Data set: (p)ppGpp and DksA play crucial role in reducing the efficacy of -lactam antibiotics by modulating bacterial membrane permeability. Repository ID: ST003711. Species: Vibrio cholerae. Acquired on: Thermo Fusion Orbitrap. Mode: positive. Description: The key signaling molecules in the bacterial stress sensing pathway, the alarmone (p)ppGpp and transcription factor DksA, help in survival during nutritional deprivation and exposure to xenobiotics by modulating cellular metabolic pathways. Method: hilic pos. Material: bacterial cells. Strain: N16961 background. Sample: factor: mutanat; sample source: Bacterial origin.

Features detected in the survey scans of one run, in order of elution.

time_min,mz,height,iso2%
8.15,290.2771,4.7e3,-
8.18,160.1445,6.7e3,-
8.18,374.7697,5.5e3,-
8.18,241.2162,4.7e3,-
8.18,247.0040,4.5e3,-
8.21,393.2861,6.9e4,-
8.21,176.8753,2.2e4,-
8.21,376.2596,1.2e4,-
8.21,218.8600,1.0e4,-
8.21,318.8033,9.2e3,-
8.21,384.7802,7.2e3,-
8.21,302.8424,5.6e3,-
8.24,316.8112,1.5e4,-
8.24,334.7773,8.6e3,-
8.24,320.8005,8.2e3,-
8.24,238.8626,7.2e3,-
8.24,528.7658,5.9e3,-
8.24,442.7389,5.6e3,-
8.24,570.7634,5.0e3,-
8.24,317.1150,4.7e3,-
8.24,134.0635,4.6e3,-
8.24,302.8605,4.3e3,-
8.24,367.2381,4.3e3,-
8.27,144.1020,1.8e4,-
8.27,183.1105,1.2e4,-
8.27,199.0843,9.8e3,-
8.27,111.0554,9.1e3,-
8.27,112.0506,8.1e3,-
8.27,194.8729,6.7e3,-
8.27,358.8217,5.3e3,-
8.27,382.8663,4.9e3,-
8.27,611.9437,4.6e3,-
8.27,440.7413,4.4e3,-
8.30,332.7851,9.9e3,-
8.30,175.1441,8.8e3,-
8.30,380.7908,5.9e3,-
8.30,144.1496,5.1e3,-
8.30,221.1384,4.3e3,-
8.33,154.9774,7.1e4,-
8.33,476.9788,5.9e4,-
8.33,196.0040,5.6e4,-
8.33,252.0197,5.4e4,-
8.33,156.9748,4.1e4,-
8.33,376.9310,3.5e4,-
8.33,212.9247,3.4e4,-
8.33,360.9568,2.8e4,-
8.33,310.9017,2.7e4,-
8.33,175.9853,2.4e4,-
8.33,392.9049,1.9e4,-
8.33,352.8866,1.8e4,-
8.33,568.9217,1.6e4,-
8.33,571.9186,1.4e4,-
8.33,270.8834,1.4e4,-
8.33,175.0013,1.1e4,-
8.33,458.9342,1.0e4,-
8.33,434.8899,9.3e3,-
8.33,368.8605,8.0e3,-
8.33,450.8636,7.6e3,-
8.33,198.9512,7.3e3,-
8.33,547.9009,5.0e3,-
8.36,86.0966,1.3e4,-
8.36,382.7829,1.1e4,-
8.36,263.2491,6.8e3,-
8.36,322.8322,5.6e3,-
8.36,111.1169,5.1e3,-
8.36,220.9146,4.5e3,-
8.36,570.4578,4.4e3,-
8.36,544.7396,4.3e3,-
8.39,336.7745,8.6e3,-
8.39,234.8913,8.3e3,-
8.39,398.7569,7.0e3,-
8.39,133.0972,6.2e3,-
8.39,400.7544,6.0e3,-
8.39,254.1863,6.0e3,-
8.42,342.7958,7.2e3,-
8.44,215.2231,9.8e3,-
8.44,428.0369,6.5e3,-
8.47,117.1023,1.2e4,-
8.47,386.9475,5.8e3,-
8.47,267.0065,5.4e3,-
8.47,176.0932,5.2e3,-
8.47,125.1074,4.3e3,-
8.50,191.0767,2.5e4,-
8.50,265.0093,1.8e4,-
8.50,207.0507,1.4e4,-
8.50,280.9833,1.0e4,-
8.50,129.1023,1.0e4,-
8.50,249.0354,8.5e3,-
8.50,247.0431,7.3e3,-
8.50,338.9419,7.3e3,-
8.50,484.2543,6.6e3,-
8.50,322.9680,5.7e3,-
8.50,320.9757,5.7e3,-
8.50,185.0687,5.4e3,-
8.50,305.0018,5.4e3,-
8.50,398.8976,5.3e3,-
8.50,263.0172,4.9e3,-
8.53,191.1390,4.4e4,-
8.53,84.0809,2.1e4,-
8.53,175.1329,9.6e3,-
8.53,169.0948,6.9e3,-
8.56,235.0568,2.8e4,-
8.56,102.0915,2.6e4,-
8.56,128.0707,1.2e4,-
8.56,129.1136,1.1e4,-
8.56,99.0918,7.9e3,-
8.56,195.1227,7.6e3,-
8.56,174.1125,6.3e3,-
8.56,158.0925,5.2e3,-
8.56,169.0374,4.4e3,-
8.56,189.1598,4.3e3,-
8.59,197.1009,4.0e4,-
8.59,213.0748,3.1e4,-
8.59,112.0870,2.6e4,-
8.59,70.0653,2.2e4,-
8.59,219.0829,1.9e4,-
8.59,145.1084,1.6e4,-
8.59,176.1160,1.4e4,-
8.59,174.0874,1.2e4,-
8.59,173.1034,9.4e3,-
8.59,685.2035,4.7e3,-
8.62,127.0979,6.7e4,-
8.62,112.8958,3.9e4,-
8.62,156.0768,1.0e4,-
8.62,293.0154,7.3e3,-
8.62,251.0308,6.3e3,-
8.62,366.9483,5.3e3,-
8.62,98.9755,4.6e3,-
8.62,586.9330,4.3e3,-
8.65,232.1656,3.0e4,-
8.65,110.0714,5.3e3,-
8.68,146.0925,1.4e4,-
8.68,295.2130,1.0e4,-
8.68,148.1081,8.5e3,-
8.68,131.1009,7.9e3,-
8.68,115.0867,7.6e3,-
8.68,340.8557,5.7e3,-
8.68,86.0602,4.8e3,-
8.71,263.2491,6.9e3,-
8.74,270.8027,6.2e3,-
8.74,104.0788,5.0e3,-
8.74,128.0819,4.6e3,-
8.74,392.2878,4.6e3,-
8.77,400.7543,4.7e3,-
8.80,273.2286,1.3e4,-
8.80,195.1227,7.1e3,-
8.80,294.2914,4.6e3,-
8.83,306.2720,5.4e3,-
8.83,392.9051,5.0e3,-
8.83,460.7572,4.7e3,-
8.86,263.2486,5.1e3,-
8.89,103.1231,1.2e4,-
8.89,98.9190,8.0e3,-
8.89,227.1754,4.3e3,-
8.89,548.7817,4.3e3,-
8.92,356.8296,5.3e3,-
8.92,450.8638,4.8e3,-
8.92,280.2758,4.6e3,-
8.92,134.0813,4.5e3,-
8.92,538.1629,4.3e3,-
8.95,251.2047,6.9e3,-
8.95,354.7458,4.6e3,-
9.01,242.2843,7.1e3,-
9.01,263.2491,6.6e3,-
9.06,136.0758,4.6e3,-
9.06,371.1013,4.3e3,-
9.09,118.0864,1.4e4,-
9.09,340.7983,1.4e4,-
9.09,350.7512,8.8e3,-
9.09,195.1226,7.8e3,-
9.09,210.8469,7.4e3,-
9.09,268.8055,6.6e3,-
9.12,297.2286,1.8e4,-
9.12,352.7485,1.0e4,-
9.12,274.2459,5.2e3,-
9.12,344.7353,5.0e3,-
9.12,522.7580,4.3e3,-
9.15,276.8187,1.3e4,-
9.15,158.9220,1.0e4,-
9.15,316.8371,8.2e3,-
9.18,283.2129,3.0e4,-
9.18,162.8995,1.8e4,-
9.18,274.8265,1.7e4,-
9.18,286.7767,9.2e3,-
9.18,263.2491,7.4e3,-
9.18,426.6810,6.2e3,-
9.18,576.6877,4.8e3,-
9.18,269.2476,4.5e3,-
9.21,132.1020,1.0e4,-
9.21,276.8239,7.1e3,-
9.21,334.7902,5.5e3,-
9.21,81.0700,5.5e3,-
9.21,410.7069,4.7e3,-
9.24,115.0948,3.4e4,-
9.24,282.8397,1.5e4,-
9.24,254.8365,8.6e3,-
9.24,334.7825,7.9e3,-
9.24,360.9780,5.5e3,-
9.24,113.0711,4.8e3,-
9.27,312.7952,4.8e3,-
9.27,502.7551,4.5e3,-
9.30,292.7926,1.4e4,-
9.30,212.8440,4.6e3,-
9.33,226.1591,5.3e3,-
9.33,116.0529,4.4e3,-
9.36,358.9801,1.0e4,-
9.36,538.7319,5.8e3,-
9.36,144.1496,4.3e3,-
9.39,137.0458,6.3e3,-
9.39,255.2431,5.8e3,-
9.39,284.8378,4.7e3,-
9.39,382.7960,4.4e3,-
9.39,418.6680,4.3e3,-
9.42,96.9219,2.1e4,-
9.42,294.7899,1.0e4,-
9.42,350.7566,7.0e3,-
9.42,318.8164,4.9e3,-
9.45,195.1227,7.8e3,-
9.45,252.8575,5.0e3,-
9.45,374.7956,4.5e3,-
9.48,284.7795,8.3e3,-
9.48,390.7697,6.0e3,-
9.48,416.7283,4.9e3,-
9.51,196.8779,1.8e4,-
9.51,452.7050,4.5e3,-
9.51,476.7313,4.3e3,-
9.60,368.7224,1.1e4,-
9.60,348.7591,1.1e4,-
9.60,276.2534,7.6e3,-
9.60,414.7308,6.3e3,-
9.60,536.6874,4.3e3,-
9.63,356.7722,1.1e4,-
9.63,75.0554,5.7e3,-
9.66,328.7692,4.9e3,-
9.66,478.7286,4.4e3,-
9.71,304.7428,1.1e4,-
9.71,473.2648,9.1e3,-
9.71,378.6751,8.5e3,-
9.71,306.7400,7.0e3,-
9.71,452.3220,6.4e3,-
9.71,394.6493,6.4e3,-
9.71,380.6724,4.4e3,-
9.77,270.8105,6.8e3,-
9.77,221.1384,5.2e3,-
9.80,195.1227,7.7e3,-
9.80,134.0635,4.6e3,-
9.80,155.1431,4.4e3,-
9.83,139.1118,3.3e4,-
9.86,188.1758,2.3e4,-
9.86,186.1601,1.9e4,-
9.86,263.2492,8.0e3,-
9.86,370.7199,4.6e3,-
9.89,290.2691,7.7e3,-
9.89,86.0602,4.7e3,-
9.89,374.7439,4.4e3,-
9.95,173.9848,8.6e3,-
9.95,127.1231,5.2e3,-
9.95,207.1744,4.3e3,-
9.98,155.9743,2.8e4,-
9.98,197.0008,2.2e4,-
9.98,102.0551,5.0e3,-
9.98,588.9275,5.0e3,-
9.98,255.2319,4.5e3,-
9.98,298.2434,4.3e3,-
10.01,358.7698,6.8e3,-
10.01,476.9788,4.8e3,-
10.04,113.0711,4.5e3,-
10.04,298.2207,4.3e3,-
10.07,98.0714,4.9e3,-
10.07,330.7665,4.7e3,-
10.07,215.0114,4.4e3,-
10.07,528.6821,4.3e3,-
10.10,392.7671,5.0e3,-
10.10,570.9167,4.9e3,-
10.10,663.9486,4.3e3,-
10.13,157.1224,1.5e4,-
10.16,195.1227,8.1e3,-
10.16,394.7463,5.3e3,-
10.16,191.1278,4.5e3,-
10.19,464.8004,5.0e3,-
10.22,176.0931,4.8e3,-
10.25,115.0503,4.4e3,-
10.28,255.2319,4.9e3,-
10.30,300.8118,4.6e3,-
10.30,170.1288,4.5e3,-
10.33,200.1839,4.5e3,-
10.39,123.0917,5.2e3,-
10.39,494.7027,5.1e3,-
10.39,466.6816,4.6e3,-
10.39,286.7845,4.4e3,-
10.42,172.1526,5.0e3,-
10.42,468.6789,4.9e3,-
10.42,262.9780,4.3e3,-
10.45,492.7052,4.5e3,-
10.48,195.1227,7.6e3,-
10.48,476.9790,6.6e3,-
10.48,621.9382,5.3e3,-
10.48,538.1626,5.2e3,-
10.51,351.3300,5.1e3,-
10.54,197.0008,6.0e4,-
10.54,157.1700,2.9e4,-
10.54,173.9848,2.5e4,-
10.54,603.9278,1.9e4,-
10.54,199.0012,1.8e4,-
10.54,663.9488,1.5e4,-
10.54,584.9332,1.4e4,-
10.54,215.0114,1.0e4,-
10.54,626.9437,8.2e3,-
10.54,570.9171,7.4e3,-
10.54,200.9967,6.2e3,-
10.54,561.9171,5.0e3,-
10.57,199.2057,1.1e4,-
10.57,276.2533,7.2e3,-
10.57,252.8628,4.6e3,-
10.57,227.2006,4.3e3,-
10.60,213.1849,5.2e3,-
10.60,150.0267,4.6e3,-
10.63,263.2493,7.1e3,-
10.63,239.1490,4.7e3,-
10.63,578.6850,4.5e3,-
10.66,144.1384,5.1e3,-
10.66,410.7203,4.6e3,-
10.66,294.2916,4.3e3,-
10.66,552.6612,4.3e3,-
10.69,103.0755,6.0e4,-
10.69,176.0932,4.5e3,-
10.72,134.0635,5.5e3,-
10.72,127.1231,5.0e3,-
10.72,546.6532,4.8e3,-
10.75,139.1482,1.1e4,-
10.75,129.1023,4.8e3,-
10.75,137.0459,4.3e3,-
10.78,346.7405,4.5e3,-
10.81,366.7251,9.2e3,-
10.81,268.8314,8.8e3,-
10.81,196.9523,5.6e3,-
10.87,263.2490,5.4e3,-
10.87,200.1281,4.4e3,-
10.90,124.0244,5.7e3,-
10.90,125.1074,4.8e3,-
10.90,580.7295,4.6e3,-
10.90,294.2914,4.3e3,-
10.92,386.6940,6.5e3,-
10.95,195.1226,8.8e3,-
10.95,530.6794,5.0e3,-
10.98,186.1601,1.6e4,-
10.98,302.2552,4.7e3,-
11.01,360.9780,4.7e3,-
11.07,298.8136,1.2e4,-
11.07,554.7058,5.0e3,-
11.10,71.0857,1.6e4,-
11.13,458.6290,6.0e3,-
11.13,315.2121,4.7e3,-
11.13,167.1067,4.5e3,-
11.13,444.6526,4.3e3,-
11.16,195.1226,9.3e3,-
11.16,358.7121,4.3e3,-
11.19,263.2491,8.1e3,-
11.19,556.7031,4.3e3,-
11.22,611.1850,5.6e3,-
11.22,127.0867,4.7e3,-
11.25,308.7666,1.5e4,-
11.25,228.8180,9.7e3,-
11.25,344.7431,4.6e3,-
11.25,310.3105,4.4e3,-
11.28,234.8339,1.1e4,-
11.28,372.3190,5.5e3,-
11.28,86.0602,4.4e3,-
11.31,362.7067,4.4e3,-
11.31,312.7614,4.3e3,-
11.37,215.1642,5.0e3,-
11.40,152.8883,6.8e3,-
11.40,114.0663,4.8e3,-
11.43,263.2490,7.2e3,-
11.43,292.7979,7.2e3,-
11.43,364.3421,4.4e3,-
11.46,360.7094,7.0e3,-
11.52,277.2653,2.1e4,-
11.52,218.0336,4.3e3,-
11.55,290.2771,6.8e3,-
11.61,442.6550,5.7e3,-
11.61,81.0700,5.0e3,-
11.61,169.0374,4.6e3,-
11.61,538.1626,4.5e3,-
11.64,94.9297,3.6e4,-
11.64,113.0710,4.5e3,-
11.64,430.7048,4.3e3,-
11.67,392.7489,5.3e3,-
11.73,139.1118,3.5e4,-
11.76,572.6771,5.3e3,-
11.79,276.2533,5.4e3,-
11.79,570.6795,4.7e3,-
11.82,181.0285,4.2e4,-
11.82,473.2649,4.7e3,-
11.87,203.0855,1.0e4,-
11.87,263.2493,8.2e3,-
11.90,280.2759,4.3e3,-
11.93,203.2230,2.0e4,-
11.93,146.1652,9.7e3,-
11.93,530.6794,4.3e3,-
